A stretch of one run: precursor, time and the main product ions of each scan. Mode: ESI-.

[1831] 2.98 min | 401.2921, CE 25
# Peak m/z  Intensity
331.110  100.0
112.985  84.3
357.089  61.0
313.100  48.3
357.176  24.9
313.184  24.1
174.955  20.2
264.938  19.1
214.789  14.5
248.908  12.5
307.021  9.7
180.973  9.1
106.092  8.8
146.961  8.8
150.066  7.6
96.959  7.6
333.003  7.5
88.011  6.9
220.971  6.5
129.085  6.2

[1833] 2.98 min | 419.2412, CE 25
# Peak m/z  Intensity
419.241  100.0
174.956  71.9
162.999  57.2
304.915  25.9
282.908  15.1
351.014  14.5
89.024  14.4
333.003  14.0
119.009  13.1
214.949  13.0
287.119  12.1
146.961  11.7
288.937  11.2
331.111  9.7
301.942  8.0
282.856  7.8
254.251  6.2

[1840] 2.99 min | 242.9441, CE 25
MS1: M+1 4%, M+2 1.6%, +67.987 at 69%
# Peak m/z  Intensity
174.956  100.0
146.961  26.5

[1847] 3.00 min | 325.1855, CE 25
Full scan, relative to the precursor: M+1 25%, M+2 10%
# Peak m/z  Intensity
325.185  100.0
189.008  14.5
174.956  6.8
256.912  4.6
146.961  3.9
144.942  3.1
108.923  2.7
188.949  2.7
178.949  2.2
188.931  2.1
145.941  1.6
261.923  1.5
296.868  1.5
214.846  1.4

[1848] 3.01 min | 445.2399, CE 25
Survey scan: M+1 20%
# Peak m/z  Intensity
445.241  100.0
188.998  37.1
308.895  11.4
145.008  7.0
326.901  5.1
178.948  4.4
174.955  4.4
415.232  4.2
376.881  3.6
79.038  2.4
162.037  2.4

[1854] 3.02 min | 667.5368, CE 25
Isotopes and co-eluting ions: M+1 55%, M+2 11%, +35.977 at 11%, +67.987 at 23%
# Peak m/z  Intensity
255.234  100.0
667.537  21.9

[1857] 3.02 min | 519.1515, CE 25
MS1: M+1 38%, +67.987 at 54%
# Peak m/z  Intensity
383.176  100.0
174.956  71.3
214.019  17.6
304.916  17.0
314.907  12.1
382.879  11.2
246.921  7.0
519.154  6.4
180.975  6.3
191.096  5.1

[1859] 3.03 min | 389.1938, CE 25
# Peak m/z  Intensity
174.956  100.0
321.206  26.3
112.985  21.3
389.193  17.1
253.218  14.6
146.961  8.3
276.899  6.9
184.952  5.7
252.915  5.0
113.844  4.6
146.939  4.5
345.135  4.2
363.356  4.2
132.995  4.2
143.130  4.1

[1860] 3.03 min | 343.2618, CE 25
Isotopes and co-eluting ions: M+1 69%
# Peak m/z  Intensity
300.006  100.0
206.973  93.4
274.905  66.9
146.939  66.5
174.957  47.0
198.133  44.3
280.006  43.3

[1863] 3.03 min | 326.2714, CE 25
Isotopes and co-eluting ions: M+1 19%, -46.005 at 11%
# Peak m/z  Intensity
146.938  100.0
174.956  77.0
190.928  57.1
189.932  17.2
102.948  15.4
145.941  12.5
146.961  11.7
215.944  7.5
77.914  7.4
190.946  7.3
112.986  6.8

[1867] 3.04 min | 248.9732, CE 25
# Peak m/z  Intensity
112.985  100.0
248.974  49.0
180.912  15.0
180.923  8.7

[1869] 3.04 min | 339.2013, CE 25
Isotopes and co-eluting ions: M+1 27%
# Peak m/z  Intensity
339.201  100.0
271.230  15.6
158.928  7.4
288.902  6.0
114.938  5.9
202.965  4.7
134.976  3.8
298.834  3.3
186.930  3.2
254.927  3.0
292.911  3.0
224.988  2.8
203.936  2.8

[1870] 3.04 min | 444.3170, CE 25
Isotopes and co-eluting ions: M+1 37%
# Peak m/z  Intensity
444.317  100.0
213.812  10.4
213.836  8.7
174.956  7.6
347.878  5.6
301.948  5.2
371.366  5.0
112.985  4.2

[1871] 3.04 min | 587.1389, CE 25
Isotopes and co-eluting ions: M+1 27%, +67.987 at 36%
# Peak m/z  Intensity
383.177  100.0
174.956  98.1
304.916  41.7
314.911  10.9
254.007  10.0
382.884  8.9
125.012  8.8

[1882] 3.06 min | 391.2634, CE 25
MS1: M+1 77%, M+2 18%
# Peak m/z  Intensity
254.924  100.0
174.956  84.4
347.147  39.9
186.930  28.8
102.956  19.8
238.904  19.1
290.729  16.9
298.837  15.2

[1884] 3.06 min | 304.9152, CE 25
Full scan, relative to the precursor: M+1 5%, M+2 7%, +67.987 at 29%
# Peak m/z  Intensity
174.956  100.0
146.961  16.7

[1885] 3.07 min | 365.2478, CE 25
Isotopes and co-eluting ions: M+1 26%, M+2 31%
# Peak m/z  Intensity
174.956  100.0
213.973  96.3
160.976  87.5
321.293  86.8
166.924  54.6
228.964  44.0
156.056  42.2
297.244  42.2
296.887  32.9
130.079  30.7
161.201  30.3

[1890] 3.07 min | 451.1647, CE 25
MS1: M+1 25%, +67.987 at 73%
# Peak m/z  Intensity
383.175  100.0
174.956  58.7
215.858  16.2
314.910  12.1
146.960  11.8
410.091  11.6
91.975  9.1

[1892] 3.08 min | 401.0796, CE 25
# Peak m/z  Intensity
112.985  100.0
331.111  82.8
357.090  53.7
313.099  33.5
264.937  26.8
248.906  21.9
333.002  14.5
180.973  14.3
174.956  14.2
307.021  13.4
215.148  12.8
188.117  9.7
128.001  9.2

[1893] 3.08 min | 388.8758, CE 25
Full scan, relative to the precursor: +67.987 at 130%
# Peak m/z  Intensity
174.956  100.0
276.898  15.2
252.912  14.6
321.204  10.9
332.686  9.7
320.887  8.8
184.950  8.3
339.099  8.1
240.288  7.2

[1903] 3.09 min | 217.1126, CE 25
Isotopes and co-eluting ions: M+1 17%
# Peak m/z  Intensity
175.065  100.0
146.961  38.3
148.957  31.2
96.959  18.7
148.948  18.3
133.017  16.0
217.113  13.3
87.008  9.4
115.920  9.1
215.040  8.1
159.860  7.4
96.969  6.8
127.870  6.3
158.977  6.2
120.962  6.1
170.883  5.9
158.203  5.7
215.097  4.8

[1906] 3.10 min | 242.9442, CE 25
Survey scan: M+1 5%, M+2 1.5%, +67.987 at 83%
# Peak m/z  Intensity
174.956  100.0
146.961  26.2

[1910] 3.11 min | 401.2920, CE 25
# Peak m/z  Intensity
331.109  100.0
112.985  87.3
357.090  66.3
313.100  36.5
214.074  32.1
174.956  17.2
248.908  16.5
264.938  14.0
162.187  13.6
180.973  13.2
301.955  12.1
129.976  11.7
343.798  11.5
264.878  11.5
343.185  10.3

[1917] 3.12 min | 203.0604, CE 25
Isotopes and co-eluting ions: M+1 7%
# Peak m/z  Intensity
161.013  100.0
203.060  22.6
118.965  10.9
156.999  8.6
114.938  8.0
158.998  4.6

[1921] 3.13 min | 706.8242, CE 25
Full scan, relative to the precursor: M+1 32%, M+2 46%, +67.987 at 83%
# Peak m/z  Intensity
304.915  100.0
434.876  91.4
174.956  20.8
704.213  20.5
650.696  19.4
452.212  18.6

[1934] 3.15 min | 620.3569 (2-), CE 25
# Peak m/z  Intensity
112.985  100.0
335.297  42.3
560.373  38.6
216.111  38.4
348.909  37.6
280.922  35.9
416.901  35.9
395.600  27.4
122.137  26.0
420.609  25.7
248.518  22.5
149.771  22.5
103.751  22.0
175.329  21.9
208.248  21.3

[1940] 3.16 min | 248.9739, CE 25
# Peak m/z  Intensity
112.985  100.0
248.974  89.1
180.912  16.0
180.923  8.1

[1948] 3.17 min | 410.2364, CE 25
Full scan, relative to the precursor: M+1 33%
# Peak m/z  Intensity
274.904  100.0
100.967  77.1
217.948  44.5
117.135  35.0

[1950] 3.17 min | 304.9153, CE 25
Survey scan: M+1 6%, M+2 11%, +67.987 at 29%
# Peak m/z  Intensity
174.956  100.0
146.961  16.1

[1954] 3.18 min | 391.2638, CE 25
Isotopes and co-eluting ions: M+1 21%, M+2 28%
# Peak m/z  Intensity
254.925  100.0
174.956  62.6
215.087  45.9
215.067  33.3
102.956  31.1
106.927  25.5
186.932  20.0

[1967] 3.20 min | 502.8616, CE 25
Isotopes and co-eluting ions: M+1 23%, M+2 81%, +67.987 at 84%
# Peak m/z  Intensity
304.915  100.0
174.956  43.2
434.873  15.5
215.017  15.0
435.291  12.3
418.863  8.9
203.807  8.6

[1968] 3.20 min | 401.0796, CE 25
# Peak m/z  Intensity
331.111  100.0
112.985  92.0
357.090  58.7
313.101  27.7
248.907  27.7
264.937  19.3
365.284  18.3
321.292  16.9
350.875  13.6
167.927  11.5
122.965  10.9

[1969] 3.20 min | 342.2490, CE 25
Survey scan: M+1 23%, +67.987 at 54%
# Peak m/z  Intensity
215.137  100.0
206.916  91.3
138.928  62.4
275.620  44.5
107.634  41.5
275.573  40.6

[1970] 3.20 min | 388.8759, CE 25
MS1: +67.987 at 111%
# Peak m/z  Intensity
174.956  100.0
184.951  16.7
252.911  15.6
146.961  12.7
109.065  9.1
310.852  8.4
271.832  8.1
195.966  7.8
106.118  7.7

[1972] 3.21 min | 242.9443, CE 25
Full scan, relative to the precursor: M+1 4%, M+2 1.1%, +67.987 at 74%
# Peak m/z  Intensity
174.956  100.0
146.961  28.8

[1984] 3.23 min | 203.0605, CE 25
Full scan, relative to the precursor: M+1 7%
# Peak m/z  Intensity
161.013  100.0
203.061  20.8
118.966  10.1
156.999  8.6
114.938  6.8
158.998  4.2

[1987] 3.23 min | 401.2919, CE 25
# Peak m/z  Intensity
112.985  100.0
331.111  98.1
357.088  75.8
313.100  42.1
174.956  21.9
365.286  19.9
264.938  16.4
331.151  15.7
248.909  15.6
129.108  14.6
138.012  13.0

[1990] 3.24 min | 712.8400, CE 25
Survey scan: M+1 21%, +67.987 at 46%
# Peak m/z  Intensity
304.916  100.0
174.956  22.6
372.905  20.6
112.985  17.4
193.201  10.4
668.758  10.3
163.159  9.9
217.818  9.6

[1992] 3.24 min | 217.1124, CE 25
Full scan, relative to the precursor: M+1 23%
# Peak m/z  Intensity
175.065  100.0
146.961  31.1
148.957  25.3
148.949  25.2
217.113  23.5
96.959  23.2
159.860  15.4
133.018  15.1
127.870  13.6
87.008  11.7
120.954  10.4
115.920  9.7
170.883  9.6
173.049  8.6

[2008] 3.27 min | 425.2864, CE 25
# Peak m/z  Intensity
288.938  100.0
391.299  99.4
174.956  91.8
347.309  70.1
112.986  24.8
158.978  24.3
215.861  18.8
425.285  18.0
235.821  16.2
196.884  14.1

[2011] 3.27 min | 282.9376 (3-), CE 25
# Peak m/z  Intensity
146.961  100.0
214.949  38.2
152.978  22.4
215.952  15.9
174.956  13.2
104.063  12.8
256.292  12.7
769.215  12.7
111.491  12.5
470.034  11.7
603.605  11.7
95.231  10.6
101.139  10.5

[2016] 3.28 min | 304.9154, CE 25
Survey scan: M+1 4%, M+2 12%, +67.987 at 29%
# Peak m/z  Intensity
174.956  100.0
146.961  18.6

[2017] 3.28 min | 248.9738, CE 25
# Peak m/z  Intensity
112.985  100.0
248.974  84.0
180.912  14.3
180.923  8.7

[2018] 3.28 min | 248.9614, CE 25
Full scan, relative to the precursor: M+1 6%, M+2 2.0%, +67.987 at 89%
# Peak m/z  Intensity
112.985  100.0
180.912  15.1
180.923  7.6

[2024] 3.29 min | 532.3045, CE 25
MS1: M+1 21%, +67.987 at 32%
# Peak m/z  Intensity
464.317  100.0
196.039  12.1
335.297  10.0
140.012  4.1

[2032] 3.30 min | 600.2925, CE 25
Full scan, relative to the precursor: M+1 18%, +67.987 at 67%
# Peak m/z  Intensity
464.317  100.0
213.810  15.9
532.299  15.8
213.787  10.0
184.915  5.6
179.047  5.5

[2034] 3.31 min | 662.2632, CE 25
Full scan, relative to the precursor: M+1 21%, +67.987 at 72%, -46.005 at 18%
# Peak m/z  Intensity
548.269  100.0
594.274  37.0
164.927  24.5
304.915  21.2
174.956  20.8
223.965  16.9
616.261  16.1
112.985  15.6
419.031  14.4
529.437  12.2
445.962  11.8
133.989  11.5

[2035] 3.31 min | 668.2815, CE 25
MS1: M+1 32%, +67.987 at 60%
# Peak m/z  Intensity
464.318  100.0
532.299  17.8
112.985  15.1
276.878  8.4
174.956  7.7
282.687  7.7
175.066  7.5
231.120  7.4

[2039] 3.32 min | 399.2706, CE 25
# Peak m/z  Intensity
262.938  100.0
365.284  49.9
321.292  34.4
215.027  24.0
215.007  20.0
174.956  19.0
192.792  12.3
108.938  11.3

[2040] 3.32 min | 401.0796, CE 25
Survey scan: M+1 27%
# Peak m/z  Intensity
331.111  100.0
112.985  85.9
357.087  68.1
313.101  42.2
264.875  24.1
174.956  19.3
180.973  17.4
264.942  15.6
358.958  12.1
371.191  11.4
248.905  10.1

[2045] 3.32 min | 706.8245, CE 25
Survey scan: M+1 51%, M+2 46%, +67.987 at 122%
# Peak m/z  Intensity
434.877  100.0
304.916  92.7
112.985  37.6
216.188  35.4
431.115  25.4
429.297  24.7
174.159  21.7

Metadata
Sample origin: Homo sapiens
Acquired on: ABI Sciex 6600 TripleTOF
Run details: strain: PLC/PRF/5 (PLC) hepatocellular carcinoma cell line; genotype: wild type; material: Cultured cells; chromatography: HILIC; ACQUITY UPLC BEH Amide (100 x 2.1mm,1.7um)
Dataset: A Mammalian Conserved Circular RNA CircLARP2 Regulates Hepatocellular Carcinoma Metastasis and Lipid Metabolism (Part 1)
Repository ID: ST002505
